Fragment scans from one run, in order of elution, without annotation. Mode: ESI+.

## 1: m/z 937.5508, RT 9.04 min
ProductMz	relative abundance
937.5495	999
935.7043	14
935.5368	235
934.7110	20
934.6635	25
933.6937	23
882.4794	32
881.5034	44
842.5013	21
826.4246	13
808.4015	26
807.4069	45
805.3883	17
780.4106	13
779.4191	18
752.3614	16
751.3535	17
695.2899	19
677.2775	17
337.1099	19
251.1219	28
87.0454	19

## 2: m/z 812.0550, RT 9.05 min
ProductMz	relative abundance
812.0567	999
810.0859	150
809.6157	287
809.5713	219
809.1951	132
808.8734	94
793.5300	95
792.0432	318
791.5350	372
769.5563	86
583.9026	89
496.8282	86
365.1403	86
353.2278	110
258.1629	88
203.1260	178
200.1219	98
175.1345	122
117.0924	137
109.1049	102
99.0790	175
87.0439	672

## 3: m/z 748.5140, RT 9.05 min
ProductMz	relative abundance
748.5118	999
746.5413	165
746.0372	150
745.8310	97
745.5258	188
745.1785	76
744.8538	59
744.5222	65
679.4534	72
447.2890	59
331.2281	64
291.2194	63
233.1739	74
175.1348	102
157.1226	120
137.1057	53
117.0892	102
115.0772	54
108.0857	101
99.0779	70
87.0432	66
81.0328	68

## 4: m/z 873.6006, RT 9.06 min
ProductMz	relative abundance
873.6015	985
871.5752	999
871.1259	174
870.5677	56
870.1311	23
679.4625	28
595.2817	31
594.2803	180
593.2761	530
592.2722	146
563.3752	24
535.2615	30
534.2616	122
533.2554	329
505.2220	32
461.2326	53
460.2261	69
459.2163	63
447.2918	27
447.2169	22
175.1323	26
117.0919	29

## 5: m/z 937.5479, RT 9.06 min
ProductMz	relative abundance
937.5487	999
935.6524	32
935.5292	134
934.6702	30
933.6840	31
882.4779	17
881.4850	60
809.4366	27
808.4164	28
807.4199	29
779.4042	25
765.5801	28
751.3440	23
723.3535	25
705.3511	22
695.2971	19
396.0232	19
365.1934	23
337.1035	27
307.2600	23
117.0904	21
113.0587	19

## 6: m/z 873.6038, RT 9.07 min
ProductMz	relative abundance
873.6017	999
871.5742	638
871.1304	160
870.6194	24
870.5681	27
737.5023	24
679.4634	20
621.4182	28
595.2785	37
594.2816	144
593.2770	378
592.2703	123
563.3790	27
535.2682	19
534.2614	76
533.2547	249
505.3340	28
461.2344	28
460.2248	53
459.2197	44
447.2921	22
117.0898	29

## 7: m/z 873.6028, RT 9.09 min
ProductMz	relative abundance
873.6027	999
871.5750	442
871.1296	180
870.5714	33
870.1149	17
795.5427	21
737.5095	22
679.4608	24
621.4214	25
595.2853	17
594.2797	77
593.2755	207
592.2709	86
563.3800	27
534.2599	62
533.2558	137
505.3321	23
461.2288	23
460.2269	34
459.2177	21
447.2954	20
117.0914	25

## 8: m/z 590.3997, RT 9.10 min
ProductMz	relative abundance
590.4020	999
588.8960	36
588.5560	229
587.5530	582
587.4554	41
563.3768	46
545.3558	33
505.3364	59
389.2502	42
331.2058	38
310.3088	34
273.1895	31
267.8391	31
267.1789	42
247.8338	50
244.1620	32
233.1680	33
215.1428	42
175.1303	41
157.1067	35
117.0911	36
81.0311	71

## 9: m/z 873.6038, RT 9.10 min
ProductMz	relative abundance
873.6033	999
871.5750	400
871.1272	176
870.5683	22
870.1189	19
737.5042	19
679.4607	20
621.4173	17
594.2789	60
593.2759	177
592.2673	59
563.3733	21
534.2565	38
533.2543	113
505.3402	24
460.2238	24
459.2176	24
447.2957	20
389.2526	16
244.1643	14
175.1339	17
117.0917	20

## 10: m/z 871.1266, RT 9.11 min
ProductMz	relative abundance
871.1277	699
795.5402	77
738.5046	70
737.5063	87
679.4614	132
621.4199	185
595.2841	82
594.2780	356
593.2761	999
592.2671	333
563.3741	183
534.2581	246
533.2554	756
505.3404	151
505.2246	76
461.2352	128
460.2235	129
459.2186	124
447.2941	95
389.2520	96
175.1333	68
117.0904	163

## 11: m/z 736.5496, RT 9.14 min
ProductMz	relative abundance
736.5529	999
734.9822	45
734.4952	288
733.9932	503
733.4876	600
732.5525	72
561.4091	50
455.2874	109
454.2930	315
422.2414	48
415.2986	63
411.3510	41
325.2054	56
306.2852	76
304.2603	49
293.2063	57
235.1649	58
233.1734	57
131.0357	47
117.0901	99
115.0738	61
101.0708	44

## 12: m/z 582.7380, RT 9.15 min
ProductMz	relative abundance
563.3691	366
505.3365	356
447.2901	452
438.2824	368
409.7682	341
409.2715	476
389.2528	785
380.2459	579
371.2335	321
351.2270	292
331.2278	297
313.1985	417
302.2097	582
282.2797	309
267.1772	491
247.8284	737
244.1643	498
235.1601	309
186.1241	501
117.0900	999
99.0797	444
81.0309	687

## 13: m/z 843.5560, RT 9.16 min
ProductMz	relative abundance
843.5568	999
842.0229	38
841.9053	56
841.5795	436
841.0779	270
840.9006	33
840.6121	37
840.5715	31
839.6012	34
821.0568	68
820.5579	93
475.2850	27
417.2489	34
287.1879	27
258.1655	37
233.1725	33
215.1457	29
203.1253	35
200.1219	38
175.1322	38
117.0892	49
87.0434	146

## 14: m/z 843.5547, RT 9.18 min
ProductMz	relative abundance
843.5571	999
841.9296	63
841.5793	378
841.2301	39
841.0790	267
840.9063	33
840.5750	32
839.9323	26
839.6017	34
839.5594	31
821.5782	32
821.0571	112
820.5640	83
707.4517	26
475.2943	26
258.1639	40
203.1272	72
200.1236	44
117.0911	32
99.0812	38
87.0444	157
81.0304	31

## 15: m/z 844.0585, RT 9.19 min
ProductMz	relative abundance
844.0596	999
842.2467	29
842.0866	212
841.9118	91
841.5817	482
841.2408	30
841.0775	367
840.9100	40
840.5888	56
840.2564	30
821.5638	40
821.0604	48
820.5587	55
287.1861	37
258.1643	35
229.1402	34
200.1234	47
175.1359	46
157.1228	35
117.0921	29
101.0949	32
87.0435	188

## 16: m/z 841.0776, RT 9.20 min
ProductMz	relative abundance
841.0830	999
839.2303	132
839.1035	200
838.9135	114
838.5939	210
838.2740	117
837.6154	176
837.5615	141
822.0750	134
821.0480	307
820.5659	192
791.5397	107
337.1042	103
261.1715	130
258.1692	138
233.1784	180
203.1295	248
200.1251	138
157.1230	100
145.0874	110
117.0916	124
87.0432	545

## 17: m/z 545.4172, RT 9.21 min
ProductMz	relative abundance
545.4170	999
543.4426	61
543.3541	57
536.3455	86
530.3719	57
466.2043	49
373.1094	45
325.1987	47
287.9819	78
263.1560	108
262.1456	45
261.1425	123
260.1321	49
233.1445	59
233.1152	441
223.1326	41
201.0845	61
199.1765	90
184.9821	51
175.1357	53
137.0943	47
115.0542	53

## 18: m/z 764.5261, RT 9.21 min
ProductMz	relative abundance
764.5297	999
763.0118	325
762.8676	195
762.6398	64
762.5309	281
761.5380	103
761.4994	62
525.3625	69
505.3347	63
467.3085	72
447.2631	56
337.1071	142
307.2573	80
244.1673	55
233.1744	70
186.1253	60
177.1182	54
175.1306	58
157.1211	124
117.0915	164
115.0738	99
99.0807	172

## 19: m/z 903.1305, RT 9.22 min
ProductMz	relative abundance
903.1255	999
901.6087	286
901.1514	173
900.6544	279
900.1487	223
899.6794	175
899.1346	38
795.5396	43
737.5078	39
679.4594	46
621.4127	41
563.3812	55
505.3419	43
487.3114	30
418.2939	30
313.2113	39
291.2129	30
233.1734	38
175.1331	61
117.0927	96
101.0732	47
99.0789	43

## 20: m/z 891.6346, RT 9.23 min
ProductMz	relative abundance
889.6537	999
887.6585	216
887.6202	268
795.5482	268
621.4247	254
563.3809	422
539.2385	292
505.3387	218
447.2905	240
337.1059	259
331.7286	199
331.2263	413
302.2094	273
264.2714	242
233.1762	356
175.1309	432
157.1214	389
117.0890	391
115.0764	278
101.0945	323
87.0452	254
81.0310	183

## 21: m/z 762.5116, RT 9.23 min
ProductMz	relative abundance
762.5164	999
760.8777	110
760.5349	397
760.0286	296
759.5328	310
758.5292	142
737.5125	159
505.3369	132
438.2881	167
380.2460	125
365.1379	144
363.9077	120
307.2657	213
291.2130	159
255.1617	120
233.1747	228
175.1330	192
159.1357	110
157.1209	243
117.0906	284
99.0813	356
87.0431	176

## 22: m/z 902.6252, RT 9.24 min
ProductMz	relative abundance
902.6245	999
900.6479	238
900.2447	19
900.1479	136
899.6733	123
899.6075	55
898.7049	19
898.6412	42
898.5723	27
898.3032	20
853.5863	23
737.5141	41
679.4666	31
621.4113	24
505.3305	24
447.2952	35
390.2560	19
389.2724	36
175.1297	38
117.0920	35
101.0928	19
99.0790	18

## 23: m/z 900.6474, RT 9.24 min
ProductMz	relative abundance
900.6490	999
899.1248	171
898.6754	218
897.7152	146
897.6513	314
853.5999	127
842.2769	143
795.5407	234
737.5143	160
621.4091	192
563.3716	223
506.3309	149
505.3371	210
503.3233	146
447.3014	220
313.2009	121
273.1863	137
233.1750	214
175.1331	247
118.0956	176
117.0922	299
87.0438	163

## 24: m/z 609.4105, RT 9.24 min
ProductMz	relative abundance
609.4172	999
607.4740	122
607.4246	124
606.3750	80
588.3752	63
516.3824	63
467.3137	54
425.3767	60
409.2648	67
406.2722	51
397.7649	55
389.2514	65
371.2493	76
273.1835	55
247.8309	207
233.1186	63
183.1100	52
136.1231	51
117.0904	74
87.0451	67
81.0320	52
76.0399	56

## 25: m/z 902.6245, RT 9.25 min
ProductMz	relative abundance
902.6259	999
900.6457	245
900.1517	184
899.6506	58
899.1371	37
898.6631	35
892.1281	14
795.5478	11
737.5021	23
679.4596	26
621.4147	12
563.3804	17
505.3376	18
331.2313	13
273.1872	19
244.1684	15
233.1742	19
215.1436	12
186.1288	18
175.1358	26
117.0897	21
87.0420	12

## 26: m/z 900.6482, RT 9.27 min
ProductMz	relative abundance
900.6517	999
899.1360	252
898.6808	172
898.1761	240
897.6652	216
892.1460	118
853.5856	106
795.5429	265
738.5056	149
737.4991	247
679.4603	212
622.4230	110
621.4169	206
563.3781	300
505.3324	220
447.2932	199
389.2505	115
331.2116	98
233.1752	111
175.1313	184
117.0904	329
115.0776	99

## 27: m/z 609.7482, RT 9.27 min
ProductMz	relative abundance
609.7477	999
606.4014	27
602.7596	22
506.3354	24
505.3308	47
447.2935	58
423.3576	28
409.2661	33
389.2527	26
380.2380	26
379.2515	22
273.1866	33
267.1594	28
266.8322	23
247.8295	44
233.1786	40
215.1440	27
117.0901	98
117.0720	27
108.0846	27
87.0802	24
81.0293	30

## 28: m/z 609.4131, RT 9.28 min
ProductMz	relative abundance
609.4146	999
602.0881	22
564.3804	25
563.3697	25
503.3231	19
447.2950	24
389.2481	25
380.2462	23
344.9050	22
286.8524	26
267.1747	59
247.8286	30
244.1654	26
215.1465	43
186.1260	21
175.1322	32
157.1213	19
117.0906	40
115.0740	55
99.0817	20
81.0703	19
81.0306	28

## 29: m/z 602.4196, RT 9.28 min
ProductMz	relative abundance
583.3825	240
563.3729	502
505.3348	455
467.3121	277
447.2934	558
389.2495	502
380.2521	223
371.2431	184
322.2065	213
319.1842	999
267.1733	257
248.1629	399
247.8337	495
244.1654	257
233.1771	235
215.1501	203
175.1306	323
157.1232	274
117.0917	727
108.0878	206
99.0791	340
81.0304	250

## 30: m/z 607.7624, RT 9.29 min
ProductMz	relative abundance
605.4497	707
605.3937	346
604.4570	619
563.3730	361
505.3365	717
496.3341	429
467.8159	624
467.3171	341
447.2830	707
445.2727	502
389.2504	434
380.2396	380
325.2202	468
319.1881	473
291.2143	361
267.1738	351
247.8265	487
186.1219	882
157.1102	439
117.0934	999
99.0821	512
81.0290	443

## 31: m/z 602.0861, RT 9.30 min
ProductMz	relative abundance
525.3530	290
505.3411	442
496.3342	413
448.3019	327
447.2941	795
438.7891	366
438.2875	515
409.2603	335
351.2268	371
319.1887	392
302.2104	500
273.1860	523
267.1768	526
247.8327	879
244.1702	280
186.1254	651
175.1319	999
157.1211	353
157.1070	298
117.0896	774
101.0963	340
81.0308	772

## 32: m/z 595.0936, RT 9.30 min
ProductMz	relative abundance
593.4575	200
505.3320	233
447.2909	242
389.2452	251
310.3119	452
291.2185	207
233.1754	399
215.1496	489
196.1395	280
195.8045	479
195.1506	310
186.1230	268
175.1341	999
166.1267	270
157.1223	249
137.1065	204
117.0899	755
115.0764	273
108.0859	794
99.0810	325
87.0449	254
81.0311	338

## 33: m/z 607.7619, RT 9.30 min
ProductMz	relative abundance
605.3864	313
563.3797	501
447.2900	616
438.2736	291
409.2638	380
389.2555	335
380.2471	295
371.2445	299
331.2245	435
305.8750	852
273.1844	299
267.1810	999
248.1623	347
247.8308	335
244.1645	339
233.1760	380
215.1452	402
206.1376	295
186.1248	679
175.1345	472
157.0986	343
81.0307	770

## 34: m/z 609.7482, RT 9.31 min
ProductMz	relative abundance
609.7482	999
563.3778	23
505.3382	18
447.2913	28
445.2787	21
429.2830	20
409.2655	24
389.2565	28
305.8703	21
273.1886	26
267.1752	41
247.8304	43
244.1658	25
233.1730	34
228.8160	18
215.1477	38
186.1232	51
175.1323	23
157.1187	32
117.0916	60
99.0804	34
81.0312	51

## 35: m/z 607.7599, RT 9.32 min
ProductMz	relative abundance
605.4746	487
604.4075	442
563.3756	667
505.3328	899
496.3198	370
447.2968	999
429.2867	415
409.2667	467
389.2485	429
380.2510	398
325.2193	353
305.8749	560
267.1782	401
247.8305	498
244.1654	460
235.1638	398
233.1721	577
215.1413	525
186.1221	442
175.1317	442
117.0915	563
99.0798	584

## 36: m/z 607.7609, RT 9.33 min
ProductMz	relative abundance
605.4283	404
604.4109	490
563.3752	780
505.3373	564
496.3318	487
447.2883	666
438.2873	385
389.2550	395
331.2151	401
325.2244	336
313.1974	379
305.8757	382
302.2062	447
267.1787	684
248.1631	509
247.8259	432
244.1669	527
186.1233	496
175.1313	484
157.1071	327
117.0899	999
99.0809	546

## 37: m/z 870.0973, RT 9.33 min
ProductMz	relative abundance
870.1054	751
867.6251	102
850.5707	94
850.0768	164
849.5693	156
710.6738	83
595.2828	99
594.2824	429
593.2776	999
592.2698	319
534.2590	228
533.2545	721
531.2386	126
505.2201	91
461.2342	166
460.2248	197
459.2191	290
175.1327	92
157.1208	98
117.0913	206
115.0767	110
87.0444	439

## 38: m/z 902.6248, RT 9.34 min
ProductMz	relative abundance
902.6248	999
900.6489	198
900.1472	175
899.6396	15
899.1443	12
892.1359	10
853.5836	14
795.5504	18
738.5085	10
737.5005	24
680.4659	9
679.4594	31
621.4161	24
563.3802	25
505.3359	22
447.2935	28
389.2510	15
215.1449	10
175.1323	15
117.0917	17
101.0956	10
99.0805	10

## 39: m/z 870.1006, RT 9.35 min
ProductMz	relative abundance
870.1001	587
868.1193	67
867.6093	87
851.0736	84
850.5732	124
850.0790	117
849.5793	240
821.0522	70
594.2781	370
593.2751	999
592.2662	406
577.2484	102
535.2574	64
534.2559	219
533.2545	668
505.2236	81
461.2334	138
460.2339	160
459.2191	140
175.1313	100
108.0863	79
87.0443	458

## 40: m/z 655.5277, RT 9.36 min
ProductMz	relative abundance
655.5290	683
653.5350	260
653.4307	158
652.7555	140
638.5045	196
637.5105	424
550.4797	162
413.2997	180
395.2861	186
339.1127	168
338.1093	709
338.0673	150
337.1031	589
330.2619	232
326.2676	198
309.2622	284
308.2593	999
280.2612	268
251.2392	312
233.2242	188
163.0783	186
106.0505	316

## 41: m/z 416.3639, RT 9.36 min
ProductMz	relative abundance
416.3650	999
352.0410	12
227.9425	11
219.1438	16
208.9121	13
206.1222	20
205.1228	22
191.1059	120
187.1092	16
177.0905	17
173.0950	14
164.0831	52
159.1190	18
152.0818	46
151.0747	533
150.0671	238
137.0558	17
123.0804	14
122.0665	19
121.0614	18
107.0505	13

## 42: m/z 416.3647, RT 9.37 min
ProductMz	relative abundance
416.3648	999
397.3509	11
220.1490	15
219.1389	17
206.1276	13
205.1250	19
192.1137	23
191.1072	150
178.0953	16
177.0897	32
164.0825	17
163.0761	20
162.0678	13
153.0778	11
152.0802	59
151.0751	442
150.0673	130
149.0956	12
138.0699	22
135.0818	14
123.0804	21
99.1163	14

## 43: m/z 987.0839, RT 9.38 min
ProductMz	relative abundance
983.6597	23
905.1310	22
904.6593	29
904.6110	31
904.1272	221
903.6290	404
903.1270	999
902.6255	880
902.4970	21
902.0991	21

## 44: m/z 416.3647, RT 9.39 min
ProductMz	relative abundance
416.3649	999
227.1345	20
219.1345	23
206.1320	20
192.1101	56
191.1075	152
177.0915	64
176.0830	41
173.0944	25
165.0929	46
164.0844	44
163.0739	24
153.0888	27
152.0799	149
151.0753	951
151.0281	31
150.0675	162
145.9039	24
124.0871	27
123.0816	47
99.1186	23

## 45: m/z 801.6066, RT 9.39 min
ProductMz	relative abundance
801.6068	999
799.8752	30
799.6085	68
799.5195	44
798.6777	31
798.6398	40
797.6568	63
797.6112	74
797.5077	31
671.4651	26
518.2855	27
349.2461	43
278.2569	30
233.1724	31
228.2023	59
227.1982	85
189.1138	29
175.1322	66
165.1008	26
117.0914	69
108.0833	40
87.0410	75

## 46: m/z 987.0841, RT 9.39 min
ProductMz	relative abundance
904.6259	51
904.1345	157
903.6263	460
903.2159	42
903.1298	846
902.6259	999
902.4932	38
902.1187	32
901.6450	32

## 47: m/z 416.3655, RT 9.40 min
ProductMz	relative abundance
416.3654	999
414.3210	16
414.2691	14
397.3019	19
394.1661	14
387.3015	15
331.0504	18
261.1778	15
215.0091	17
206.1237	25
193.1067	13
191.1049	123
177.0926	59
175.1055	13
152.0796	41
151.0744	344
150.0659	96
149.9747	12
135.0777	17
123.0779	17
83.0497	16
81.0706	15

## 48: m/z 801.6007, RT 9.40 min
ProductMz	relative abundance
801.6053	999
799.5695	100
799.5194	38
798.6616	63
798.5325	81
797.8207	38
797.6396	50
797.5895	56
757.7980	34
737.5074	33
642.4861	31
621.4187	31
429.2969	49
339.1913	32
233.1689	34
228.2051	46
227.2011	105
200.1208	39
157.1197	47
117.0920	68
87.0430	60
81.0297	38

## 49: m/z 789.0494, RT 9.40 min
ProductMz	relative abundance
789.0589	469
787.0303	432
786.5674	992
786.0099	999
785.5644	836
785.5256	850
770.0352	196
769.0275	305
768.5258	153
747.4594	160
621.3892	171
501.2813	156
486.2449	247
445.2363	240
323.2596	254
215.1667	225
190.8976	196
173.0836	174
157.1221	280
108.0837	251
101.0991	164
101.0736	153

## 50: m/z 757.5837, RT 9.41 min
ProductMz	relative abundance
757.5812	999
737.4935	128
621.4204	129
583.3853	120
554.3665	131
525.3516	229
496.3278	161
468.3125	147
467.3100	228
447.2963	218
438.2888	220
409.2663	117
389.2449	120
380.2518	167
325.2194	142
267.1757	116
233.1667	123
186.1239	113
175.1332	285
117.0903	243
101.0963	272
87.0434	140

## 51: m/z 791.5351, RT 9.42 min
ProductMz	relative abundance
791.5350	999
789.8645	54
789.5616	200
789.0583	282
788.5551	133
787.5479	79
769.0310	61
768.5359	67
748.5051	65
747.4754	66
585.3933	39
453.3462	51
445.2878	37
293.7003	43
293.2062	38
265.1799	40
227.2027	76
215.1683	37
175.1371	35
157.1208	97
99.0806	120
87.0419	35

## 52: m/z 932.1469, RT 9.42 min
ProductMz	relative abundance
932.1487	999
930.6395	363
930.5671	45
930.1598	82
929.6694	215
929.1622	148
928.6555	61
928.1235	29
911.6391	29
903.1227	61
737.5019	41
677.4390	43
589.4399	42
589.3755	33
563.3757	45
505.3332	70
447.2879	39
389.2466	35
320.2342	52
175.1328	33
133.0876	26
99.0812	44

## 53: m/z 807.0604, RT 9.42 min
ProductMz	relative abundance
807.0560	999
805.5292	167
805.1992	102
805.0654	163
804.7996	76
804.5891	254
804.5323	67
804.0803	266
803.5700	292
803.5162	67
802.5939	137
785.5342	76
751.5056	102
751.1507	70
577.4854	81
233.1562	67
229.1440	79
215.1358	71
175.1321	108
157.1198	111
117.0864	74
99.0802	88

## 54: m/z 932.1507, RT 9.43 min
ProductMz	relative abundance
932.1507	999
930.6340	300
930.1742	157
929.6671	313
929.3134	36
929.1634	213
928.6539	89
928.1556	33
927.6595	26
911.6277	31
880.9661	30
880.6191	26
880.2929	50
878.9717	26
795.5585	27
563.3817	36
561.3580	36
505.3228	29
447.3017	32
389.2560	30
233.1746	25
117.0912	32

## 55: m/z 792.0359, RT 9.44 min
ProductMz	relative abundance
792.0372	999
790.5086	61
790.0551	110
789.5621	282
789.0552	276
788.5594	135
769.0371	77
768.5294	85
643.4387	60
429.2830	58
293.2114	76
264.1823	77
215.1643	86
206.1401	132
177.1194	99
175.1334	88
157.1225	246
137.0979	63
121.1013	61
117.0913	83
101.0981	58
99.0807	129

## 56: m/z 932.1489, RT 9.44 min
ProductMz	relative abundance
932.1492	999
930.6377	294
930.5112	21
930.1625	71
929.6624	217
929.1652	194
928.6573	80
928.1369	29
853.6025	18
795.5455	23
738.5100	18
737.4902	19
680.4775	19
679.4684	21
621.4163	24
505.3337	22
445.2679	17
233.1741	30
175.1345	41
117.0892	17
101.0964	23
99.0792	21

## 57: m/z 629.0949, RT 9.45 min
ProductMz	relative abundance
629.0948	999
627.5223	48
627.1085	56
627.0798	43
621.4244	85
505.3302	66
496.3267	57
447.2909	64
437.7882	88
409.2663	71
389.2539	52
325.1998	57
302.2078	42
286.8563	50
247.8335	106
215.1456	46
186.1226	68
185.1178	66
175.1299	49
157.1226	40
117.0914	92
81.0306	88

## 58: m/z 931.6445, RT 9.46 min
ProductMz	relative abundance
931.6434	999
929.6707	254
929.1681	217
928.6597	43
928.1628	41
927.6768	24
921.1604	17
853.5934	34
795.5553	27
737.4966	27
679.4529	33
621.4133	29
619.4041	16
505.3384	24
503.3188	17
389.2496	22
331.2191	15
313.1999	16
302.2097	21
175.1321	42
99.0807	23
87.0432	30

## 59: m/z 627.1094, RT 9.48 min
ProductMz	relative abundance
625.4933	999
563.3726	544
505.3355	447
467.3117	373
447.2949	574
438.2937	425
409.2689	306
389.2487	403
331.2268	336
325.2056	332
313.1987	444
305.8686	310
286.8568	593
273.1856	369
247.8282	473
233.1758	328
186.1212	436
175.1357	567
157.1223	395
117.0920	406
99.0799	377
87.0418	380

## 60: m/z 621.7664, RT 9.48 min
ProductMz	relative abundance
619.4376	765
619.3619	999
619.0862	356
618.7485	400
618.4149	358
505.3361	310
447.2952	398
409.7631	286
409.2677	416
389.2504	367
380.2446	376
351.2267	376
305.8753	331
303.2157	288
273.1840	493
247.8241	421
233.1726	362
186.1219	785
175.1341	437
117.0892	468
115.0743	329
99.0784	446

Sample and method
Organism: Homo sapiens
Mass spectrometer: maXis
Study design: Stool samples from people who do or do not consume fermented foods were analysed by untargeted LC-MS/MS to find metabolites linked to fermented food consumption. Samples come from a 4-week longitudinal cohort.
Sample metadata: material: feces
Title: Danone fermentation study
Tags: fecal, fermentation, fermented foods
